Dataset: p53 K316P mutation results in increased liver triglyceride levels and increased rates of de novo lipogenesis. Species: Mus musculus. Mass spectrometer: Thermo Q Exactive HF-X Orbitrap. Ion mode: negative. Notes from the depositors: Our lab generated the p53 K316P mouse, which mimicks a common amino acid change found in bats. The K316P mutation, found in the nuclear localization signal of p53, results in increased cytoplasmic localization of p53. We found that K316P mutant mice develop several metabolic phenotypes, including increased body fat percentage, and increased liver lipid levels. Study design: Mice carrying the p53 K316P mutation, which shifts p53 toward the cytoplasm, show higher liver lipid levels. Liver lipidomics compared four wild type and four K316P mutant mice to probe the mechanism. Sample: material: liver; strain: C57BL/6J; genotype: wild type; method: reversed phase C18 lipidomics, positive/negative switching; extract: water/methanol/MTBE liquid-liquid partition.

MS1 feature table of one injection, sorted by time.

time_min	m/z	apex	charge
15.49	854.593	4.2e5	-
15.49	850.563	3.5e5	-
15.49	1716.538	3.2e5	-
15.49	831.597	2.8e5	1
15.49	831.662	1.4e5	-
15.49	447.007	1.3e5	-
15.49	475.001	1.3e5	-
15.49	452.999	1.1e5	-
15.49	493.011	8.6e4	-
15.49	339.007	8.3e4	-
15.51	889.100	3.8e5	2
15.51	671.467	3.2e5	-
15.51	689.719	3.1e5	-
15.54	662.692	1.8e5	-
15.54	326.988	1.2e5	-
15.54	218.726	1.1e5	-
15.54	812.541	1.1e5	-
15.56	770.572	2.2e5	-
15.56	859.692	1.3e5	-
15.56	829.877	1.3e5	-
15.56	308.998	1.3e5	-
15.56	354.204	1.3e5	-
15.56	1185.836	1.2e5	-
15.56	464.998	1.2e5	-
15.56	573.332	1.1e5	-
15.56	355.001	1.1e5	-
15.56	714.509	1.0e5	-
15.56	469.011	8.1e4	-
15.58	302.221	1.6e5	-
15.58	483.008	1.1e5	-
15.58	379.001	8.7e4	-
15.60	886.554	1.7e5	-
15.60	386.988	1.2e5	-
15.60	457.010	1.1e5	-
15.60	680.985	1.0e5	-
15.60	342.982	9.1e4	-
15.60	347.013	8.8e4	-
15.63	532.215	2.6e5	-
15.63	845.070	1.9e5	-
15.63	365.004	1.6e5	-
15.63	1478.004	1.2e5	-
15.63	477.017	1.2e5	-
15.63	694.637	1.2e5	-
15.63	451.001	1.2e5	-
15.63	502.995	1.2e5	-
15.63	387.026	1.1e5	-
15.63	659.672	1.0e5	-
15.63	433.028	9.4e4	-
15.63	421.227	8.7e4	-
15.63	312.992	7.9e4	-
15.65	885.941	1.5e5	-
15.65	343.000	1.3e5	-
15.65	435.007	1.3e5	-
15.65	235.926	1.3e5	-
15.65	384.991	1.1e5	-
15.65	255.233	1.0e5	-
15.65	432.992	9.7e4	-
15.67	843.893	1.4e5	-
15.67	298.994	1.3e5	-
15.67	971.036	1.2e5	-
15.67	1825.248	1.1e5	-
15.67	398.988	1.0e5	-
15.67	294.982	8.6e4	-
15.70	218.721	2.3e5	-
15.70	760.801	1.6e5	-
15.70	551.034	1.3e5	-
15.70	292.984	1.3e5	-
15.70	497.024	1.1e5	-
15.70	431.013	1.1e5	-
15.70	1425.977	1.1e5	-
15.70	485.005	1.1e5	-
15.70	283.001	1.1e5	-
15.70	236.996	8.6e4	-
15.72	1523.270	1.9e5	1
15.72	264.991	1.4e5	-
15.72	423.008	1.2e5	-
15.72	844.897	1.2e5	-
15.72	318.982	1.2e5	-
15.72	323.013	1.2e5	-
15.72	268.986	1.1e5	-
15.72	331.021	1.1e5	-
15.72	488.999	1.0e5	-
15.72	353.004	8.9e4	-
15.74	1819.197	1.8e5	-
15.74	676.707	1.6e5	-
15.74	216.989	1.5e5	-
15.74	852.574	1.5e5	-
15.77	515.033	1.3e5	-
15.77	495.008	1.0e5	-
15.77	503.014	9.9e4	-
15.77	363.007	9.7e4	-
15.77	290.987	8.4e4	-
15.77	213.014	8.2e4	-
15.79	1717.544	4.2e5	1
15.79	855.597	2.2e5	1
15.79	669.053	1.4e5	-
15.79	680.035	1.4e5	-
15.79	452.998	1.2e5	-
15.79	247.000	1.2e5	-
15.79	398.231	1.0e5	-
15.79	320.997	9.4e4	-
15.81	888.599	3.3e5	-
15.81	815.863	1.4e5	-
15.81	1698.231	1.2e5	-
15.81	861.609	1.2e5	-
15.81	327.006	1.1e5	-
15.81	392.998	1.0e5	-
15.81	630.044	9.5e4	-
15.84	1622.291	4.6e5	1
15.84	703.735	3.0e5	-
15.84	487.020	1.2e5	-
15.84	864.518	1.2e5	-
15.84	537.018	8.9e4	-
15.86	862.607	4.2e5	-
15.86	863.503	2.7e5	-
15.86	376.986	1.4e5	-
15.86	332.998	1.4e5	-
15.86	204.989	1.3e5	-
15.86	1421.950	1.1e5	-
15.86	454.995	7.8e4	-
15.88	1783.586	3.0e5	-
15.88	294.183	2.9e5	-
15.88	218.722	2.7e5	-
15.88	296.997	1.5e5	-
15.88	387.121	1.3e5	-
15.88	399.007	1.2e5	-
15.88	467.014	1.1e5	-
15.88	697.486	9.9e4	-
15.88	540.992	9.9e4	-
15.88	417.016	8.9e4	-
15.88	305.003	8.8e4	-
15.91	690.723	1.8e5	-
15.91	704.738	1.6e5	-
15.91	708.652	1.5e5	-
15.91	812.542	1.4e5	-
15.91	899.957	1.3e5	-
15.91	331.000	1.2e5	-
15.91	297.244	1.2e5	-
15.91	977.147	1.1e5	-
15.91	420.992	8.0e4	-
15.93	581.527	1.8e5	-
15.93	1265.981	1.4e5	-
15.93	458.989	1.4e5	-
15.93	336.991	1.2e5	-
15.93	683.044	1.1e5	-
15.93	360.991	9.2e4	-
15.96	337.206	3.4e5	-
15.96	802.849	1.2e5	-
15.96	442.994	1.2e5	-
15.96	425.004	1.1e5	-
15.96	232.984	9.8e4	-
15.96	299.260	8.4e4	-
15.96	398.988	8.2e4	-
15.98	718.755	2.6e5	-
15.98	864.533	1.7e5	-
15.98	902.615	1.3e5	-
15.98	401.004	1.1e5	-
15.98	432.992	1.1e5	-
15.98	316.984	1.0e5	-
15.98	302.987	1.0e5	-
15.98	343.000	8.8e4	-
16.00	717.750	3.3e5	-
16.00	1782.584	2.3e5	-
16.00	885.940	2.1e5	-
16.00	278.987	1.2e5	-
16.00	204.989	1.1e5	-
16.00	385.010	1.0e5	-
16.00	389.004	8.2e4	-
16.02	609.559	1.7e5	-
16.02	831.662	1.7e5	-
16.05	353.201	6.2e5	-
16.05	312.919	2.3e5	-
16.05	340.204	2.2e5	-
16.05	845.074	1.8e5	-
16.05	523.002	1.3e5	-
16.05	374.988	1.2e5	-
16.05	395.012	1.2e5	-
16.05	236.996	1.2e5	-
16.05	501.037	1.0e5	-
16.05	529.010	1.0e5	-
16.05	282.982	9.1e4	-
16.05	431.013	8.5e4	-
16.07	1201.839	1.7e5	-
16.09	433.010	1.1e5	-
16.09	487.020	1.1e5	-
16.12	1719.557	3.4e5	-
16.12	1824.243	1.9e5	1
16.12	1075.073	1.7e5	-
16.12	559.039	1.2e5	-
16.12	322.994	1.2e5	-
16.12	280.985	9.5e4	-
16.14	861.607	1.1e5	-
16.14	370.994	1.1e5	-
16.17	829.878	1.7e5	-
16.17	529.306	1.4e5	-
16.17	857.910	1.0e5	-
16.17	861.055	8.9e4	-
16.19	354.204	1.4e5	-
16.19	327.006	1.4e5	-
16.19	508.985	1.2e5	-
16.19	298.994	1.2e5	-
16.19	405.017	1.2e5	-
16.19	334.994	7.3e4	-
16.21	731.766	3.7e5	-
16.21	300.992	1.1e5	-
16.24	745.782	3.3e5	-
16.24	672.471	1.5e5	-
16.24	519.026	1.3e5	-
16.24	699.498	9.6e4	-
16.24	387.025	9.4e4	-
16.26	863.611	1.9e5	-
16.26	1819.191	1.5e5	-
16.26	283.001	1.0e5	-
16.28	673.482	2.3e5	-
16.28	732.770	2.2e5	-
16.28	835.534	2.2e5	-
16.28	843.065	1.8e5	-
16.28	708.653	1.5e5	-
16.28	864.544	1.4e5	-
16.28	463.002	1.4e5	-
16.28	680.621	1.3e5	-
16.28	464.998	1.2e5	-
16.28	298.072	1.2e5	-
16.31	851.565	2.3e5	-
16.31	913.972	2.1e5	-
16.31	302.207	2.0e5	-
16.31	970.034	1.8e5	-
16.31	977.651	1.7e5	-
16.31	415.002	1.6e5	-
16.31	505.011	1.5e5	-
16.31	249.978	1.5e5	-
16.31	297.244	1.4e5	-
16.31	320.997	1.4e5	-
16.33	1784.601	1.1e6	-
16.33	811.534	3.0e5	1
16.33	862.582	2.8e5	-
16.33	927.988	2.1e5	-
16.33	694.637	1.4e5	-
16.35	964.136	2.8e5	-
16.35	304.984	1.7e5	-
16.35	469.284	1.4e5	-
16.35	328.984	1.3e5	-
16.35	380.998	1.0e5	-
16.38	898.106	4.4e5	-
16.38	279.164	1.3e5	-
16.38	723.499	1.0e5	-
16.38	497.005	1.0e5	-
16.38	383.013	9.2e4	-
16.38	382.995	9.2e4	-
16.40	1258.127	8.8e5	1
16.40	863.528	4.9e5	1
16.40	326.188	3.0e5	-
16.40	1720.561	2.4e5	-
16.40	1324.115	1.7e5	-
16.40	313.048	1.5e5	-
16.40	235.926	1.3e5	-
16.40	316.984	1.3e5	-
16.40	435.007	1.1e5	-
16.40	343.000	1.0e5	-
16.43	810.531	5.5e5	-
16.43	437.004	8.2e4	-
16.45	746.786	2.2e5	-
16.45	928.992	2.0e5	-
16.45	743.544	1.5e5	-
16.45	469.030	1.4e5	-
16.45	1473.977	1.3e5	-
16.45	515.034	1.2e5	-
16.48	321.211	4.1e5	-
16.48	898.607	2.3e5	-
16.48	609.559	1.6e5	-
16.48	1818.192	1.4e5	1
16.48	886.555	1.4e5	-
16.48	680.037	1.4e5	-
16.48	248.961	1.4e5	-
16.48	1110.189	1.2e5	-
16.50	497.096	2.8e5	-
16.50	871.925	1.9e5	-
16.50	1325.118	1.6e5	-
16.50	942.002	1.4e5	-
16.50	318.982	1.2e5	-
16.50	385.010	1.2e5	-
16.50	348.991	1.2e5	-
16.52	1290.153	7.1e5	1
16.52	1281.128	2.6e5	1
16.52	425.259	2.0e5	-
16.52	816.865	1.8e5	-
16.52	406.995	9.2e4	-
16.55	297.153	4.1e5	-
16.55	430.995	1.4e5	-
16.55	461.004	1.3e5	-
16.57	863.545	4.3e5	-
16.57	458.989	1.2e5	-
16.59	451.001	1.4e5	-
16.59	443.014	1.0e5	-
16.59	340.984	8.9e4	-
16.62	339.200	9.4e5	-
16.62	760.802	1.9e5	-
16.62	216.989	1.6e5	-
16.62	354.204	1.3e5	-
16.62	1216.827	1.2e5	-
16.62	469.284	1.0e5	-
16.62	361.167	1.0e5	-
16.64	312.173	2.7e5	-
16.64	1365.977	1.9e5	-
16.64	350.989	1.5e5	-
16.64	415.001	1.2e5	-
16.64	433.011	1.1e5	-
16.64	442.994	1.1e5	-
16.64	368.997	1.0e5	-
16.64	250.995	8.8e4	-
16.66	855.597	1.8e5	-
16.66	683.042	1.5e5	-
16.66	356.998	1.2e5	-
16.66	660.989	1.1e5	-
16.66	547.001	1.1e5	-
16.69	1721.569	2.5e5	-
16.69	1697.222	2.2e5	-
16.69	862.638	2.2e5	-
16.69	1799.232	1.9e5	-
16.69	254.987	1.6e5	-
16.69	423.008	1.5e5	-
16.69	830.881	1.5e5	-
16.71	787.829	2.9e5	-
16.71	857.909	2.2e5	-
16.71	802.848	2.0e5	-
16.71	1201.839	1.7e5	-
16.71	336.991	1.3e5	-
16.71	452.037	1.3e5	-
16.71	361.010	1.1e5	-
16.71	296.997	8.9e4	-
16.73	759.798	3.2e5	-
16.73	1850.643	2.1e5	1
16.73	267.144	1.8e5	-
16.73	672.469	9.8e4	-
16.73	587.015	9.7e4	-
16.76	863.523	4.7e5	-
16.76	338.988	9.9e4	-
16.79	773.814	2.9e5	-
16.79	791.546	1.6e5	-
16.79	513.311	1.1e5	-
16.79	360.991	1.1e5	-
16.81	1825.245	2.5e5	-
16.81	1392.175	2.1e5	1
16.81	957.022	1.8e5	-
16.81	765.528	1.6e5	-
16.81	956.019	1.5e5	-
16.81	828.575	1.4e5	-
16.81	852.574	1.4e5	-
16.81	943.006	1.3e5	-
16.81	794.571	1.3e5	-
16.81	298.072	1.2e5	-
16.81	308.998	1.0e5	-
16.81	475.020	9.8e4	-
16.81	723.499	9.1e4	-
16.83	1796.214	7.4e5	-
16.83	897.604	3.9e5	-
16.83	963.635	3.8e5	-
16.83	310.178	1.6e5	-
16.83	365.004	1.2e5	-
16.83	280.985	1.0e5	-
16.86	1326.189	7.3e5	1
16.86	525.018	2.6e5	-
16.86	872.927	1.6e5	-
16.86	249.978	1.5e5	-
16.86	455.014	1.4e5	-
16.86	1769.184	1.3e5	-
16.86	861.605	1.2e5	-
16.88	387.121	1.9e5	-
16.88	391.001	1.5e5	-
16.88	770.572	1.5e5	-
16.88	365.237	1.0e5	-
16.88	313.048	9.8e4	-
16.90	1798.220	5.1e5	-
16.90	963.133	3.4e5	-
16.90	774.816	1.8e5	-
16.90	927.988	1.8e5	-
16.90	298.993	1.5e5	-
16.90	392.997	1.3e5	-
16.90	283.001	1.1e5	-
16.90	248.960	1.0e5	-
16.90	352.985	8.6e4	-
16.93	1787.619	9.4e5	1
16.93	381.232	2.8e5	-
16.93	401.005	1.1e5	-
16.95	829.877	2.2e5	-
16.95	432.992	1.5e5	-
16.95	413.003	1.4e5	-
16.95	327.006	1.2e5	-
16.97	1348.184	2.7e5	1
16.97	1402.225	1.4e5	-
16.97	334.994	1.2e5	-
17.00	1358.216	1.0e6	1
17.00	322.994	1.5e5	-
17.00	490.996	1.5e5	-
17.00	1201.838	1.5e5	-
17.00	408.992	1.4e5	-
17.00	505.011	1.4e5	-
17.00	292.984	1.3e5	-
17.00	405.017	1.1e5	-
17.02	1801.121	4.0e5	-
